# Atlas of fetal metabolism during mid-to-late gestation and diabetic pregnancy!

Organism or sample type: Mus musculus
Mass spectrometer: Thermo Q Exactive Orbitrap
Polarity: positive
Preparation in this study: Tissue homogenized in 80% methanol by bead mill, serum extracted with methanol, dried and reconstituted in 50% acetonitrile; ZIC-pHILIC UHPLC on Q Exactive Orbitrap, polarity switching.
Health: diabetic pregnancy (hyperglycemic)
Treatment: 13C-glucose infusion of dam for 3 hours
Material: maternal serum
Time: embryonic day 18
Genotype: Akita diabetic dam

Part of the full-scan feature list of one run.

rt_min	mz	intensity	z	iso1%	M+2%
14.55	252.1432	1.4e4	-	-	-
14.55	277.0938	9.8e3	-	-	-
14.55	173.1360	8.9e3	-	-	-
14.55	352.9700	8.8e3	-	-	-
14.55	262.1427	7.6e3	-	-	-
14.55	279.0922	6.0e3	-	-	-
14.55	138.0546	5.6e3	-	-	-
14.55	124.0391	5.0e3	-	-	-
14.55	199.9894	4.9e3	-	-	-
14.55	216.1225	4.8e3	-	-	-
14.55	298.9586	4.8e3	-	-	-
14.55	177.1480	4.6e3	-	-	-
14.61	212.1760	4.2e4	-	-	-
14.61	212.0717	9.5e3	-	-	-
14.61	278.9021	6.5e3	-	-	-
14.61	118.1201	6.4e3	-	-	-
14.61	104.0988	6.3e3	-	-	-
14.61	390.0114	4.3e3	-	-	-
14.67	212.0621	3.6e4	-	-	-
14.67	416.0263	5.3e3	-	-	-
14.67	379.8981	5.3e3	-	-	-
14.67	286.2003	4.5e3	-	-	-
14.72	331.9429	8.7e3	-	-	-
14.72	274.1750	6.3e3	-	-	-
14.78	261.1200	3.9e4	-	-	-
14.78	212.0806	1.1e4	-	-	-
14.78	347.9800	7.7e3	-	-	-
14.78	427.9305	7.1e3	-	-	-
14.78	200.1639	4.7e3	-	-	-
14.78	146.9252	4.0e3	-	-	-
14.84	177.0855	5.0e3	-	-	-
14.84	171.0528	4.8e3	-	-	-
14.90	257.1518	1.7e4	-	-	-
14.90	432.8858	1.6e4	-	-	-
14.90	150.0757	6.4e3	-	-	-
14.90	313.9326	6.3e3	-	-	-
14.90	348.9772	5.4e3	-	-	-
14.96	370.9805	2.3e4	-	-	-
14.96	143.0811	1.4e4	-	-	-
14.96	171.1200	4.4e3	-	-	-
